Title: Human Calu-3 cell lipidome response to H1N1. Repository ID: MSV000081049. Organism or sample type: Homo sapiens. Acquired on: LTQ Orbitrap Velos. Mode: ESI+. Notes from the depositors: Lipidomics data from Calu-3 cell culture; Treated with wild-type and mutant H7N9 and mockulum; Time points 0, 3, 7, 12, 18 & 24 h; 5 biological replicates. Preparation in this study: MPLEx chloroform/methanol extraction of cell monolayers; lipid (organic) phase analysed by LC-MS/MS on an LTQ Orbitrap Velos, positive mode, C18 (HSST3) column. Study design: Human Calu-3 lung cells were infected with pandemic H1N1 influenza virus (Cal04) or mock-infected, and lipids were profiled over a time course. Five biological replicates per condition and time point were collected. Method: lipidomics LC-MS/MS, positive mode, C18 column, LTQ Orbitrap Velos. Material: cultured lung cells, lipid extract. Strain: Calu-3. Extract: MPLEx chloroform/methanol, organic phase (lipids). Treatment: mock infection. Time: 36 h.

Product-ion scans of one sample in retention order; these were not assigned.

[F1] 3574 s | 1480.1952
Major [above 30% of base peak]: 706.6955, 720.6566, 732.7610, 734.5919, 746.6782, 748.6588, 760.5872, 762.6982, 774.6697, 1421.2985. Moderate [5-30%]: 505.3536, 715.1556, 721.8754, 733.6178, 745.4854, 747.9240, 749.9739, 750.7484, 761.6779, 772.6600, 773.7443, 775.8430, 786.4633, 789.6510, 912.7317, 929.0692, 929.7255, 1379.0018.

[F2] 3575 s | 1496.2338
Major [above 30% of base peak]: 748.6504. Moderate [5-30%]: 746.6505, 747.6965, 749.6346, 762.6558, 931.7111. Minor [below 5%]: 720.7200, 721.6776, 750.6378, 760.6541, 761.7496, 763.7445, 774.7053, 775.7538, 833.8446, 929.6964, 930.8596, 932.7599, 1436.2750, 1437.2885.

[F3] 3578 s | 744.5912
Major [above 30% of base peak]: 184.0197. Moderate [5-30%]: 238.0322, 461.4092, 474.2959, 490.2169, 557.5602, 571.0032, 685.7905, 698.0590, 726.4448.

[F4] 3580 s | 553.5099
Major [above 30% of base peak]: 239.1197, 497.3760. Moderate [5-30%]: 198.1073, 208.1150, 240.7880, 365.0401, 383.2111, 495.4418, 535.6658.

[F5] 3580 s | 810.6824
Major [above 30% of base peak]: 184.0731. Moderate [5-30%]: 146.9818, 262.2527, 263.2563. Minor [below 5%]: 104.1073, 124.9999, 162.9558, 250.2534, 251.2564, 264.2585, 605.5499, 627.6002.

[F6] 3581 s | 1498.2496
Major [above 30% of base peak]: 748.6390, 749.6343. Moderate [5-30%]: 750.6150, 762.6726, 763.6461, 931.6604, 932.7577, 1438.1930. Minor [below 5%]: 751.7289, 764.7152, 834.8726, 933.7394, 1439.0391.

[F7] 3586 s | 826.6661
Major [above 30% of base peak]: 184.0446. Moderate [5-30%]: 185.0665, 545.6393, 630.7417, 631.6494, 766.2344, 767.7435, 780.9080, 788.4015, 797.2142, 809.8550, 817.7358. Minor [below 5%]: 186.0638, 351.6957, 426.1997, 512.5519, 517.2195, 542.4751, 592.6187, 641.4650, 686.3230, 729.9661, 800.8141.

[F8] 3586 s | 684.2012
Major [above 30% of base peak]: 149.0450, 221.0845, 225.0429, 341.0182, 355.0704, 359.0286. Moderate [5-30%]: 167.0555, 223.0639, 239.0951, 281.0512, 285.0099, 299.0619, 400.9849, 418.9954, 429.0888, 475.0037. Minor [below 5%]: 147.0657, 207.0324, 209.0118, 227.0222, 266.9994, 268.9783, 295.1035, 324.9865, 342.9979, 344.9765, 415.0366, 489.0548.

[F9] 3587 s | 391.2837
Major [above 30% of base peak]: 293.3627, 294.3322, 391.2806. Moderate [5-30%]: 125.0289, 333.3521. Minor [below 5%]: 347.2643.

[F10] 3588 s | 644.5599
Major [above 30% of base peak]: 264.8671, 282.2360, 307.1913, 626.7106. Moderate [5-30%]: 243.7407, 278.2042, 426.9057, 499.2984, 599.9747.

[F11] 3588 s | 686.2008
Major [above 30% of base peak]: 149.0449, 221.0844, 225.0428, 341.0177, 342.0182, 343.0156, 355.0703, 356.0709, 357.0679, 359.0285, 360.0287, 361.0264, 431.0868. Moderate [5-30%]: 151.0415, 167.0552, 222.0845, 223.0797, 226.0436, 227.0388, 239.0949, 281.0509, 285.0095, 287.0070, 299.0615, 301.0587, 402.9821, 429.0889, 430.0890.

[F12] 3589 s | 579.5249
Major [above 30% of base peak]: 211.1437, 239.1576, 240.2684, 247.9798, 265.2357, 322.2061. Moderate [5-30%]: 119.0800, 134.0525, 137.1120, 143.0906, 159.1735, 206.0700, 312.3198, 315.1744, 325.1088, 328.2714, 356.8223, 359.0652, 369.1766, 441.3165, 504.8453.

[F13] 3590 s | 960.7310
Major [above 30% of base peak]: 490.4690, 777.7479, 806.6296, 818.7793, 916.5734, 931.0238, 942.5995, 943.4937. Moderate [5-30%]: 331.0118, 492.5106, 493.8372, 573.2676, 575.4570, 618.7382, 648.2633, 666.1067, 775.7281, 807.7623, 819.6278, 820.2767, 830.7151, 836.6196, 842.7180, 886.5583, 904.3425, 917.7876.

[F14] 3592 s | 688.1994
Major [above 30% of base peak]: 149.0447, 221.0839, 223.0804, 343.0142, 357.0678, 359.0315, 360.0288, 361.0259, 362.0260, 363.0235. Moderate [5-30%]: 151.0414, 222.0847, 225.0429, 226.0426, 227.0396, 283.0484, 285.0093, 287.0068, 341.0172, 342.0178, 344.0150, 345.0136, 355.0682, 356.0712, 358.0677, 431.0861, 432.0857, 433.0835.

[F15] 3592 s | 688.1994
Major [above 30% of base peak]: 431.0728, 432.1227, 433.0899. Moderate [5-30%]: 341.0583, 341.9999, 343.0425, 344.0277, 345.0297, 355.0554, 356.1523, 357.0521, 358.0453, 359.0219, 429.1818, 430.1333, 671.3765. Minor [below 5%]: 223.1003, 281.0846, 283.0862, 285.0360, 297.1164, 349.3245, 405.4661, 447.1719, 448.1319, 449.1864, 653.6871, 672.4880.

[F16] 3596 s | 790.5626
Major [above 30% of base peak]: 183.9770, 185.9970, 605.6790. Moderate [5-30%]: 163.9877, 184.9916, 511.5095, 718.6810, 747.6832, 755.6254, 760.9573, 772.7366. Minor [below 5%]: 166.0849, 311.3574, 368.0431, 462.3045, 506.3750, 521.1694, 649.5175, 770.8650.

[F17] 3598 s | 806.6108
Major [above 30% of base peak]: 446.3359, 788.6646. Moderate [5-30%]: 361.3223, 387.2734, 392.3385, 447.2740, 464.3380, 493.7784, 518.5192, 613.6351, 627.2090, 630.7520, 644.7814, 657.3022, 665.9703, 777.6458, 794.2698. Minor [below 5%]: 415.2916, 418.4458, 550.4007.

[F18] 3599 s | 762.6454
Major [above 30% of base peak]: 322.2941. Moderate [5-30%]: 294.3184, 323.3665, 324.3923, 719.6431. Minor [below 5%]: 184.0679, 184.9690, 313.2369, 458.2848, 476.3745, 609.7922, 617.6865, 638.4465, 639.8450, 716.5554, 720.7877, 744.9395, 747.2135.

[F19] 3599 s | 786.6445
Major [above 30% of base peak]: 184.0116, 727.5649. Moderate [5-30%]: 198.0259, 493.5739, 622.6890, 662.7457, 743.3950. Minor [below 5%]: 280.9902, 606.8916, 688.7126, 769.1183.

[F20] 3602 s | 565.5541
Major [above 30% of base peak]: 169.2144, 197.1638, 297.3428, 309.3120. Moderate [5-30%]: 113.0076, 127.1701, 127.8476, 137.0941, 141.0848, 155.0834, 155.9494, 183.0557, 221.1967, 225.2196, 239.1509, 249.1085, 253.1873, 257.2228, 295.3511, 310.3746, 382.0618, 495.3694, 509.3038, 549.3151. Minor [below 5%]: 153.0443, 165.0336, 219.1533, 327.1926.

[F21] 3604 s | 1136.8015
Major [above 30% of base peak]: 1118.8275. Moderate [5-30%]: 498.3231, 550.9332, 574.3226, 725.7145, 758.1954, 774.8809, 786.3633, 788.7281, 809.8406, 974.8168, 1038.8230, 1049.1786, 1077.9316, 1102.2327. Minor [below 5%]: 558.9427, 714.9547, 804.5397.

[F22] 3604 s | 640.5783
Major [above 30% of base peak]: 622.6131. Moderate [5-30%]: 186.1392, 249.0597, 264.2668, 266.2862, 283.2632, 284.2689, 284.2943, 311.2919, 312.2952, 313.3027, 356.3533, 565.0829, 604.6034. Minor [below 5%]: 123.9394, 175.0509, 340.2925, 354.3517, 405.2406, 526.6570.

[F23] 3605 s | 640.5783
Major [above 30% of base peak]: 622.6248. Moderate [5-30%]: 283.2827, 284.3350, 311.3059, 313.3059. Minor [below 5%]: 233.2911, 257.2104, 290.2283, 299.2712, 333.3076, 353.4240, 363.2414, 375.4292, 394.3997, 404.3162, 464.4377, 482.5637, 522.6246, 524.8496, 593.0660, 597.6823, 620.8285, 635.2823.

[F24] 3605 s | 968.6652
Major [above 30% of base peak]: 626.7148, 629.1081, 644.8104, 807.6216, 856.7120. Moderate [5-30%]: 273.9281, 278.1860, 322.2551, 355.1092, 627.6064, 650.6510, 685.2948, 689.2059, 736.4873, 882.7955, 908.9878, 931.9191, 935.8652.

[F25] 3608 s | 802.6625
Major [above 30% of base peak]: 183.9626. Moderate [5-30%]: 184.9156, 198.1247, 492.3366, 498.3723. Minor [below 5%]: 290.0131, 399.3072, 414.4154, 681.0037, 759.8059.

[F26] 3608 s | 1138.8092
Major [above 30% of base peak]: 498.1880, 1120.8556. Moderate [5-30%]: 265.1437, 349.2737, 507.5059, 532.4377, 574.2881, 591.7101, 592.4679, 632.7241, 633.6892, 771.8477, 809.4679, 814.7279, 858.8446, 934.5264, 977.8159, 1008.5662, 1009.9327. Minor [below 5%]: 388.0627, 617.8553, 925.7798, 950.4827.

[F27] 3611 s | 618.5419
Major [above 30% of base peak]: 310.2689. Moderate [5-30%]: 252.2060, 253.3050, 282.2180, 362.7747, 366.3376, 384.4089, 385.2047, 486.9619, 591.7096, 601.7206. Minor [below 5%]: 127.0244, 175.0388, 236.1879, 261.1858, 325.2286, 343.4103, 355.3366, 371.3590, 394.2789, 397.4288, 513.4590, 545.0762, 559.5914, 563.6999, 565.3752, 577.3052, 589.7789.

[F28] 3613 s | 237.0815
Major [above 30% of base peak]: 195.0190, 217.1390. Moderate [5-30%]: 162.8593, 209.2381.

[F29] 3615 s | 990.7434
Major [above 30% of base peak]: 972.8533. Moderate [5-30%]: 648.7690, 810.7124, 828.6404, 867.6768. Minor [below 5%]: 264.2063, 329.0377, 501.3810, 575.3627, 666.7437, 667.8477, 674.9045, 723.5602, 770.1078, 829.3550, 847.7810, 875.6454, 940.4053, 973.9722.

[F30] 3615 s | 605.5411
Major [above 30% of base peak]: 265.2705, 267.2358, 322.2834, 531.6959. Moderate [5-30%]: 135.0858, 136.0786, 149.1628, 151.1507, 152.0790, 247.2781, 248.2273, 321.3524, 324.3392, 340.3393, 341.3191, 530.6313, 549.6612. Minor [below 5%]: 150.1680, 153.0802, 166.1760, 179.1422, 181.1888, 303.3043, 339.4081, 377.4512, 445.5091, 548.8938, 587.6166.
